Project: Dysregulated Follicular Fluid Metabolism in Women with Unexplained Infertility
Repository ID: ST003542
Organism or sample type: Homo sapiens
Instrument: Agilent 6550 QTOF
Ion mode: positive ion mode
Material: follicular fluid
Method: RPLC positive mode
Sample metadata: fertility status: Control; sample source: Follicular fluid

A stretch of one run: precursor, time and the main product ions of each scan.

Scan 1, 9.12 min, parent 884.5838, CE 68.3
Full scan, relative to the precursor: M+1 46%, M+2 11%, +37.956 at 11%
349.1815 22
350.1782 14
610.3036 7
678.4630 11
682.3510 12
707.0607 7
881.5197 100
881.5777 47
882.5189 62
882.6224 12

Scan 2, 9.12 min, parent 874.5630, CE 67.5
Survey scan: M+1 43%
104.1021 50
133.0800 79
227.2118 100
234.1875 24
785.3991 50

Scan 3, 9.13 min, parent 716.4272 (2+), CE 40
105.0640 6
110.0331 3
111.0432 6
113.0676 4
133.0833 19
137.0572 6
159.0708 6
171.1355 20
175.0922 5
177.1024 3
199.0910 5
199.8121 4
219.1688 5
224.0971 5
255.2259 6
437.2311 4
479.2472 6
635.3482 3
713.4354 100
714.4376 48
714.5060 9
714.5817 4

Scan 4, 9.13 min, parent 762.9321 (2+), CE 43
109.0259 2
111.0425 18
113.0579 12
117.0882 2
119.0458 2
125.0568 2
131.0676 6
133.0564 2
133.0837 100
134.0872 7
135.0881 3
137.0580 7
151.0725 3
151.0953 3
155.0666 7
157.0829 3
175.0940 7
177.1093 16
201.1079 2
221.1323 2
298.1646 3
759.4688 2

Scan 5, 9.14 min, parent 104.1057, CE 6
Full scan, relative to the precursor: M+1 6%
104.1054 100

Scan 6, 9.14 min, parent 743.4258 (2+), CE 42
111.0418 14
125.0551 4
133.0836 31
134.0860 2
137.0581 2
144.0771 2
151.0881 2
155.0683 8
171.1332 3
175.0918 2
227.1966 100
393.2048 4
437.2381 2
481.2558 3
482.2513 3
525.2817 8
525.3234 3
568.2811 3
570.3058 5
589.4926 3
613.3467 3
741.4071 3

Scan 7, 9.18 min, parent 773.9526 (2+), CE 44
131.0669 56
133.0819 94
163.0130 24
171.1335 31
172.1369 19
177.1023 32
184.0663 26
200.1637 25
213.1718 9
227.1958 72
229.1099 58
255.2261 100
256.2314 61
311.1582 36
495.2263 18
629.2956 27
632.0857 3
659.3054 12
771.3763 9
771.4730 70
771.9460 9
873.4586 13

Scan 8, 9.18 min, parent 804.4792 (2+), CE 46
103.0530 3
104.1057 19
111.0363 4
113.0568 9
117.0884 5
123.0360 4
129.0491 7
133.0839 26
137.0547 5
155.0679 3
170.0868 2
171.1364 4
184.0665 8
185.0741 7
221.1360 4
257.1411 3
327.1928 5
564.4348 3
729.3854 3
801.4869 100
802.4883 49
802.5575 7

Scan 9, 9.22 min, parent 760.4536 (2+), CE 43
119.0437 9
125.0581 9
133.0827 28
137.0578 27
225.1292 2
353.2152 6
419.2292 2
477.3863 4
609.3091 3
648.3079 7
686.2867 4
757.4022 3
757.4567 100
757.5321 7
757.6737 8
757.7908 4
758.3925 5
758.4625 67
758.5463 11

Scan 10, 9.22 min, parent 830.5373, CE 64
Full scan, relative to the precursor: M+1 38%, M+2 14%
111.0326 12
115.0550 13
125.0607 9
131.0711 14
133.0840 60
193.0948 10
199.0889 21
203.1026 23
217.1919 9
227.1960 100
227.2138 31
255.2250 11
276.9713 22
278.0908 11
305.1493 9
323.1172 29
328.6672 18
349.1752 15
437.2313 20
525.2791 14
609.3450 14
771.4185 20

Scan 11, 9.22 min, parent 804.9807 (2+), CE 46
105.0744 4
107.0479 6
107.0662 6
111.0434 4
115.0543 5
131.0666 6
133.0840 100
135.0920 4
140.0755 4
146.0903 4
163.0707 4
171.1333 11
177.1106 21
181.0797 5
199.0932 6
213.1105 6
227.1951 5
241.2097 5
287.1417 4
483.2558 6
801.4875 45
802.4862 23

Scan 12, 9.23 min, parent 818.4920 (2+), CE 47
111.0401 91
113.0596 45
115.0743 24
131.0669 31
133.0854 84
137.0542 24
139.0675 28
159.0598 26
177.1084 46
195.1194 36
221.0739 23
227.1968 78
229.2047 46
255.2266 94
256.2315 49
259.0872 25
363.2845 23
419.2094 23
518.2659 23
586.3290 31
695.3142 24
815.5002 100

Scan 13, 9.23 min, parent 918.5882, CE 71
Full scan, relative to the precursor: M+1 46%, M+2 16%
111.1155 43
129.0491 50
142.1196 37
210.0809 60
227.1972 100
253.0239 81
261.1263 46
367.1074 34
437.2825 21

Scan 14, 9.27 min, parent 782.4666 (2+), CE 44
104.1129 56
113.0568 97
113.1324 36
129.0529 15
131.0626 9
133.0855 89
135.0792 24
153.0645 49
155.0672 100
171.1331 27
205.1188 23
219.1157 44
303.2238 6
522.2671 8
588.3370 11
779.5083 29

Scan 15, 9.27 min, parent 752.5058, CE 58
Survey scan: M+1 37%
107.0811 14
109.0249 12
111.0400 24
113.0593 22
117.0878 16
118.0729 9
121.0625 31
133.0840 100
135.0556 14
137.0571 32
147.0773 11
163.0708 27
165.0877 19
199.1691 17
233.1871 19
247.2091 21
277.1347 17
277.2085 13
327.1922 13
465.2590 8
507.2649 11
749.4460 21

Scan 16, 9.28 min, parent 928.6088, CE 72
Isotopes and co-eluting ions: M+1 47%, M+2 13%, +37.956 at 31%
104.1128 21
111.0404 23
114.0581 68
124.1085 61
133.0838 28
137.0616 38
184.0807 20
185.0690 51
203.1039 100
298.1935 32
317.0845 93
350.1725 20
444.2429 21
466.2435 78
525.2824 51
551.2739 59
641.2421 61
725.4357 21
833.7675 20
925.4153 55
925.5368 94
926.5560 53

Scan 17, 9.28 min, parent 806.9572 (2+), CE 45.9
101.0553 2
107.0696 3
109.0634 3
111.0418 13
112.0451 2
113.0573 9
117.0884 4
125.0575 6
131.0670 6
133.0838 100
134.0867 5
137.0567 9
139.0724 5
155.0685 7
177.1085 15
243.1197 3
287.1450 2

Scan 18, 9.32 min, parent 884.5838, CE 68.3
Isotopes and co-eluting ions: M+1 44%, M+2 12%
121.0591 100
121.0692 66
137.0705 19
147.0795 50
150.0273 39
228.1986 31
229.1993 30
238.0567 29
247.2024 33
329.1473 42
334.1704 15
460.9422 37
462.9407 32
880.5130 52
880.5850 12
881.4688 18
881.5269 46
881.5889 26
882.3742 29
882.5603 20

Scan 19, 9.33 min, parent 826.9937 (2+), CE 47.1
104.1035 4
113.0570 18
114.0554 10
115.0612 4
117.0891 10
123.0775 4
125.0569 5
131.0679 5
133.0846 100
134.0867 8
135.0759 4
149.0903 4
155.0647 5
171.1332 4
173.0762 7
177.1080 14
203.1009 4
276.2352 4
277.2085 3
471.2355 4
563.2458 8
823.5327 7

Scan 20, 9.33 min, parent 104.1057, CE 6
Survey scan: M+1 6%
104.1055 100
104.1270 5

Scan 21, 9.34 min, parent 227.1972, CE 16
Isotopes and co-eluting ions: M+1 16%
123.1133 2
146.9721 4
220.8357 1
227.1967 100

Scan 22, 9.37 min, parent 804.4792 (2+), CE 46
104.1060 57
104.1289 3
110.0331 24
110.0440 12
111.0418 17
129.0496 30
133.0864 32
134.0837 31
135.0713 30
147.0731 5
183.0562 10
183.1105 25
228.1995 35
287.3775 5
331.1722 7
332.1749 10
343.3305 15
479.1457 5
801.4871 100
802.4899 14
802.5256 15
802.5910 12

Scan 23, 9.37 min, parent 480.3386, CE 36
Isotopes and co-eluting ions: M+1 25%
104.1059 100
105.1106 3
106.9858 5
109.0994 5
111.1215 4
124.9976 78
135.0190 5
136.0812 3
136.9978 4
147.0774 5
147.1161 4
163.0145 36
166.0599 34
181.0232 40
184.0701 41
185.0719 4
195.1129 3
240.0945 13
257.1347 3
419.2494 10
419.2769 3
478.3758 3

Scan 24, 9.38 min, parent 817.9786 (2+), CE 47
104.1064 6
109.0636 4
111.0416 9
115.0542 3
117.0874 3
126.0643 7
127.0378 3
133.0845 10
137.0587 3
155.0685 8
171.1334 3
199.1633 5
227.1972 11
228.1999 3
229.2036 3
254.6777 3
255.2274 100
256.2314 15
287.1582 3
815.3991 4
815.4480 5
815.4990 14

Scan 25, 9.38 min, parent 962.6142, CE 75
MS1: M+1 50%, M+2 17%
104.1074 100
107.0470 22
111.0409 16
125.0025 81
184.0704 91
185.0751 19
227.2009 45
255.2226 23
261.1417 21
393.2064 20
415.4317 7
433.2721 29
460.9467 19
507.2727 39

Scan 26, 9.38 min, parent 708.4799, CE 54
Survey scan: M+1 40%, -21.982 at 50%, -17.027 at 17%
109.0633 40
113.0566 18
119.0931 18
121.0616 35
133.0837 100
147.0783 72
165.0851 23
183.1272 28
199.0879 15
199.1653 65
200.1717 16
227.2009 15
233.1844 44
249.1394 20
277.2136 14
305.1554 21
445.2197 15
626.8448 13
639.8570 22
655.8934 21
656.9269 24
679.3068 15

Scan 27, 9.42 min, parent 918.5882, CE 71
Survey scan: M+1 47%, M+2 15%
113.0678 100
123.0747 67
175.0821 42
184.0706 42
186.0741 19
227.1977 85
247.1915 28
255.2225 33
273.1932 51
284.0993 69
405.2084 17
435.2159 47
460.9494 23
535.3495 67
787.5066 22
787.6043 15

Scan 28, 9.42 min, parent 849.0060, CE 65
104.1057 43
111.0411 100
113.0588 22
114.0622 23
115.0559 24
115.0724 32
127.0741 20
133.0836 44
139.0724 15
225.1261 9
227.1266 9
243.1127 19
265.1588 12
283.1720 27
284.1229 15
327.1946 24
421.2339 16
433.2238 11
595.3191 9
611.3067 16
845.5090 29
846.5170 39

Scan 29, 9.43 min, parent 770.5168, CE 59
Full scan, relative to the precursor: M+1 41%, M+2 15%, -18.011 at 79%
102.0898 7
104.1056 6
115.0544 4
124.1086 3
129.0508 4
132.0852 3
133.0797 2
145.0712 3
163.1024 3
178.1235 4
199.1081 3
227.1925 4
255.1944 4
255.2285 100
296.1378 5
318.1517 4
324.1951 3
326.9091 2
343.1527 4
409.1790 3

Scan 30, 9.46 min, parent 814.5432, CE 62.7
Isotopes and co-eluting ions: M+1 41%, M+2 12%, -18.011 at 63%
104.1031 18
111.0803 5
122.0646 15
133.0866 20
134.0860 5
146.9804 6
149.1031 20
149.1162 7
155.0658 7
169.1208 6
171.1281 4
184.0662 11
199.1078 9
210.0954 8
227.2009 6
247.2031 7
250.1257 5
255.2003 9
255.2252 100
319.1649 8
436.2244 4
590.6125 6

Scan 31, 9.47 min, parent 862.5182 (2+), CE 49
104.1057 10
114.0592 13
125.0569 8
131.0669 15
133.0826 14
161.1154 8
177.1116 5
227.2021 10
227.8673 6
228.1933 5
239.1437 9
255.1615 5
255.2277 100
256.2325 42
283.2602 9
321.1065 6
335.2090 5
407.1612 5
409.1582 5
571.2726 9
859.5200 12
859.5435 8

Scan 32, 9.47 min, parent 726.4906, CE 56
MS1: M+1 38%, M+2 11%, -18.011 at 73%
104.1077 4
111.0409 8
121.0977 4
133.0817 7
149.1322 3
184.1179 3
195.1429 4
197.0932 2
225.1203 3
226.1514 3
227.1994 10
228.1987 6
233.0643 2
245.1322 4
247.1930 2
255.2277 100
261.1275 3
276.1194 3
317.1595 3
336.1887 4
439.2289 5
469.2084 3

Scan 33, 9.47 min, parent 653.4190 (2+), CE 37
107.0442 6
107.0759 4
109.0686 4
109.0992 10
111.0432 14
118.0540 4
125.0305 7
133.0633 4
133.0850 47
137.0605 6
147.0785 5
153.0799 5
157.0828 4
163.0710 4
175.0921 4
177.1107 7
217.1126 5
227.1970 100
228.1986 4
239.1444 8
287.1417 4
375.2219 4

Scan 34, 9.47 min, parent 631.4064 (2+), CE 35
111.0246 5
111.0409 10
113.0569 6
115.0620 3
115.0723 3
117.0877 5
131.0676 8
133.0828 35
134.0884 3
137.0551 5
153.0515 3
155.0690 7
162.9425 9
177.1122 8
183.1715 5
187.1407 3
189.0711 4
227.1973 100
228.2105 3
243.1185 7
287.1436 5
294.3148 3

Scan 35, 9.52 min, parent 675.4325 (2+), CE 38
111.0220 4
111.0428 15
113.0581 11
117.0903 7
128.1261 6
131.0656 6
133.0841 47
135.1005 6
144.0855 6
154.0259 4
155.0672 5
177.1121 11
181.0786 7
227.1971 100
286.1216 4
305.1591 4
315.0721 4
331.0836 4
350.1984 7
371.2188 5
656.8848 5
912.5126 4

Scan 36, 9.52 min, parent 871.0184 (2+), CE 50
111.0423 35
113.0564 12
115.0537 13
117.0905 14
121.0623 12
129.0608 9
129.3818 8
131.0666 6
133.0828 100
134.0861 9
147.0904 21
177.1070 17
199.0916 24
243.1264 22
267.1142 7
285.1330 8
289.2596 6
333.0445 7
551.2903 10
849.8342 7
868.5585 10
869.4394 22

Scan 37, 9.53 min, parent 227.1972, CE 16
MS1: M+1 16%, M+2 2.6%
105.0646 5
107.0867 2
125.0954 3
157.0985 4
184.0671 4
185.0169 1
227.1968 100

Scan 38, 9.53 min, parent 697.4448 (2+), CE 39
100.0523 6
104.1042 9
109.1011 12
111.0404 16
113.0593 20
114.0591 9
115.0535 7
119.0446 9
129.0530 7
133.0841 100
177.1080 19
181.0831 6
199.0941 12
199.1650 9
227.1261 6
227.1969 98
243.1153 6
243.1288 6
291.2224 7
437.2467 6
637.5963 6
694.8712 6

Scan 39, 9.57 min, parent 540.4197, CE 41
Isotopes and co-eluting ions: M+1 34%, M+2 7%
101.0579 5
102.0890 78
104.1090 4
111.0785 4
121.0967 4
122.0673 3
123.1148 56
124.9956 6
128.1052 4
136.9180 5
184.0758 3
214.1147 3
227.1959 7
283.2586 100
284.2647 11
293.2046 3
313.1280 3
340.2264 3
340.3154 55
341.3208 6
366.3351 8
538.3333 5

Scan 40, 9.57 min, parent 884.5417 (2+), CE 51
104.1047 47
114.0562 84
117.0614 30
133.0832 45
137.0574 33
155.0646 61
171.1374 66
175.1012 44
184.0739 90
198.0845 21
201.1055 26
226.9078 40
227.1993 30
228.2009 67
337.1885 28
363.1213 25
366.1538 23
462.9339 29
585.2961 21
854.4904 39
880.5142 67
881.5168 100

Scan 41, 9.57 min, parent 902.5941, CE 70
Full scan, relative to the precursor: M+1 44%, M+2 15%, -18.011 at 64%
110.0331 29
113.0564 14
119.0821 100
121.0548 27
133.0840 47
135.0832 16
137.0583 14
145.0151 18
153.0665 20
159.0614 12
253.2125 27
255.2316 61
277.1041 14
305.1493 20
326.1718 17
359.2101 33
399.1744 18
401.1639 23
462.9420 18
606.1997 17
696.8660 26
850.8395 17

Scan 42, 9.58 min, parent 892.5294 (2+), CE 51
110.0769 41
111.0510 37
113.0564 41
115.0573 28
115.0699 59
133.0830 90
137.0575 31
144.0761 39
163.0618 24
175.0717 25
204.1034 60
213.1104 30
227.1932 27
240.2645 41
253.2076 84
255.2265 62
256.2365 33
298.1932 44
470.3889 21
889.4374 23
889.5381 99
890.5374 100

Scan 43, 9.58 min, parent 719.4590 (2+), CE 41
103.0496 8
104.1075 6
109.0601 8
111.0522 7
133.0838 68
136.0440 7
137.0620 9
155.0684 14
155.0817 9
159.0799 10
162.0185 10
177.1107 25
195.1183 6
199.1747 8
221.1366 7
227.1985 100
228.1986 11
261.1286 6
283.1664 10
331.1573 6
394.2055 7
660.2864 6

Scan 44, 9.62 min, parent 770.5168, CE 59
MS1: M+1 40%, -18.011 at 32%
109.0271 4
119.0817 9
123.1176 13
129.0569 3
133.0916 7
171.1331 4
227.1977 9
228.2007 11
238.7881 10
255.1944 7
255.2288 100
332.0109 5
359.1371 3
393.2245 6
479.2308 8
642.8835 4

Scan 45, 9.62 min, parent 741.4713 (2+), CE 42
102.0445 6
104.1053 8
111.0507 18
114.0622 8
117.0871 10
124.5804 12
131.0824 8
133.0845 100
134.0863 16
135.0691 12
143.0980 6
155.0698 10
177.1114 9
199.0905 9
199.1671 10
227.1968 86
243.1195 11
255.2353 20
393.2039 9
415.2380 7
486.2686 7
970.5252 8

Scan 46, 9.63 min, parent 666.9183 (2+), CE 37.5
109.0972 8
111.0417 6
119.0682 5
121.0628 12
123.1137 8
131.0665 5
133.0835 87
137.0582 13
147.0777 11
165.0869 14
177.1086 21
199.0932 8
227.0803 5
227.1977 100
228.1991 6
233.1880 15
234.2038 6
255.2281 8
277.2100 19
278.2083 4
283.2603 13
437.2313 8

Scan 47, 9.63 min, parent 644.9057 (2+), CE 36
109.0614 4
109.1003 8
111.0405 5
115.0724 3
123.1133 4
133.0830 29
137.0563 10
155.0683 4
171.0965 3
177.1074 16
183.0986 4
186.1127 4
227.1970 100
228.1990 8
255.2273 58
256.2311 10
257.2294 4
265.0030 4
287.1714 4
636.0494 5
642.3563 4
643.3895 6

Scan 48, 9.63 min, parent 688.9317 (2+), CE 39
102.0903 3
104.0737 4
104.1039 3
111.0430 11
113.0565 3
119.0514 5
125.0569 4
127.0746 4
133.0829 40
151.0956 4
155.0676 8
177.1077 12
203.0886 3
227.1970 81
255.2280 100
256.2308 36
275.0730 3
369.1793 5
377.2939 5
599.2519 4
668.9420 3
687.4202 20

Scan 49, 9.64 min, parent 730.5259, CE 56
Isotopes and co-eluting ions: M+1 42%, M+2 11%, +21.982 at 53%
111.0435 4
113.1302 5
119.0866 3
124.0470 3
125.0556 2
128.0658 3
133.0836 3
186.0822 3
193.0951 2
199.1810 2
199.9937 3
200.1657 2
227.1947 3
253.0739 2
255.2284 100
256.2314 8
257.2247 3
266.0933 2
277.0988 3
352.1756 3
381.1115 3

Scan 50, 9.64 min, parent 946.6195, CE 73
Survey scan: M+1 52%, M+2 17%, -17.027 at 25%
107.0831 53
111.0431 38
113.0639 14
115.0559 60
119.0823 100
121.0624 45
132.0853 63
163.0740 26
185.0732 59
201.1104 31
224.1365 25
233.0637 61
255.1363 24
303.1571 42
361.1331 58
362.1132 43
373.1776 36
379.1827 36
443.3185 23
462.8838 12
502.2574 42
943.5132 48

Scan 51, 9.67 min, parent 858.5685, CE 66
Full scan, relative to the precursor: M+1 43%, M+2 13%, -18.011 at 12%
109.0962 19
114.0591 14
132.0894 33
155.1031 15
177.0004 10
184.0765 9
197.1225 17
203.1082 13
227.1895 19
255.2287 100
404.2901 7
447.2428 8
451.2140 19
567.2845 9
699.3871 14

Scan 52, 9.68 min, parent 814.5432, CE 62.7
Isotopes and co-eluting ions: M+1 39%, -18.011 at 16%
102.0865 6
104.1048 12
109.0271 4
113.0591 5
123.1145 17
131.0729 6
166.0595 6
184.0689 8
185.0547 5
192.0846 7
196.1168 7
227.1956 7
228.1933 5
255.1973 6
255.2279 100
326.9584 3
341.3517 9
342.3111 7
371.1559 4
408.2145 3
547.2419 5
633.8598 5

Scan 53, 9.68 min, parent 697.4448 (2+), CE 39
109.0639 7
109.0990 12
111.0444 14
115.0694 9
133.0840 53
136.9370 6
137.0421 5
147.1111 6
161.1124 7
177.1091 16
191.0867 5
199.1623 7
211.1073 4
227.1969 100
241.1189 6
295.1041 5
337.0157 13
525.1387 4
525.1749 15
526.1708 7
581.2332 18
582.2368 11

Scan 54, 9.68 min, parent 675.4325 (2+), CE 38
107.0821 3
109.0598 3
111.0410 5
114.0589 3
117.0875 5
133.0827 28
137.0546 5
149.0566 5
150.1228 4
153.0541 5
155.0690 9
177.1124 9
199.0930 3
227.1639 5
227.1969 100
243.1127 3
421.3116 4
443.1352 3
443.2666 5
657.8965 5
673.4274 4
928.9044 4

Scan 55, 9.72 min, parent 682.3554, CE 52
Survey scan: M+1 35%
111.0426 49
113.0587 20
137.0667 32
138.1327 14
147.0773 19
147.1133 66
161.1327 15
195.1387 19
227.0374 19
227.1949 55
227.2187 22
228.2012 26
243.0715 15
255.2287 42
256.2701 22
337.0186 86
375.1611 16
393.0765 100
469.1067 35
525.1639 29
526.1608 13
581.2385 34

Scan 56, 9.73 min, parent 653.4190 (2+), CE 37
109.1003 5
111.0459 4
113.0577 7
115.0537 3
133.0835 33
155.0682 4
185.0730 5
186.1188 9
221.1334 9
227.1963 100
228.1986 4
255.2269 4
256.2307 4
283.2683 8
309.2694 11
349.1762 4
373.6219 4
375.1922 3
393.0951 4
398.7707 5
581.2220 3
936.9039 3

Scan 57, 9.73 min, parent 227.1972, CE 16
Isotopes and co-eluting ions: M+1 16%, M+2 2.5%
100.0733 4
107.0831 2
109.0998 3
135.1077 4
141.0873 2
142.0720 1
147.1111 3
175.1588 1
209.0243 1
227.1966 100

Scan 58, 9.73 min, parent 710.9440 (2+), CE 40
109.0609 14
111.0411 15
131.0798 7
133.0842 100
142.0610 7
147.0773 6
151.0930 12
166.8869 11
175.0961 8
177.1075 7
178.1107 8
191.1015 8
199.1620 8
227.1963 84
233.1888 17
234.1875 22
255.2363 9
259.2049 6
277.2092 21
283.2587 85
394.2356 8
653.3099 6

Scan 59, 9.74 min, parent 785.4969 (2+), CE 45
104.1041 55
109.0269 26
111.0404 39
113.0597 41
123.0590 18
133.0848 90
137.0555 24
155.0684 20
177.1133 35
184.0714 100
221.1562 18
227.1950 40
239.1433 16
255.2276 32
269.2415 16
280.0687 26
283.2601 72
284.2633 29
309.2697 28
313.1191 16
342.3055 17
741.3794 20

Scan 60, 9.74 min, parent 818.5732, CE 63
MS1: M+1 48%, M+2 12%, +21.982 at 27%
104.1055 10
108.0620 11
111.0411 10
125.0557 7
127.0702 6
130.0567 6
133.0826 6
134.0897 6
139.0734 9
155.0683 6
169.0856 11
172.1133 5
227.1953 7
254.2110 5
255.2283 100
256.2322 70
257.2306 11
283.2615 6
283.2848 11
643.2721 8
652.3310 6
816.4132 5

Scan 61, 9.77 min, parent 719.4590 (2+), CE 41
100.0352 8
109.0272 7
109.0986 12
129.0999 10
131.0668 11
133.0828 38
177.1070 5
178.1146 6
227.1969 100
255.2281 7
277.0889 8
283.2834 5
284.2632 16
287.1433 19
326.3050 10
370.1832 7
419.2188 6
615.2653 7
659.2750 49
660.2754 20
716.4635 16
717.4643 7

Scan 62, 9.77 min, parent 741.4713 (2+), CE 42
103.0361 23
111.0405 12
115.0711 11
117.0876 20
119.0438 13
131.0682 25
133.0849 84
153.0659 17
157.0828 14
177.1095 23
227.1634 13
227.1964 100
227.2736 18
256.2299 15
283.2716 20
287.1331 19
309.2701 35
310.2809 13
329.1534 19
375.2003 14
525.2824 22
739.4803 15

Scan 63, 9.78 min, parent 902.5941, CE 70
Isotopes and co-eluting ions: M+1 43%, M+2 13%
127.0352 44
184.1707 85
245.1773 14
255.2225 100
462.9482 90
522.9056 67
736.5701 63
785.4202 82
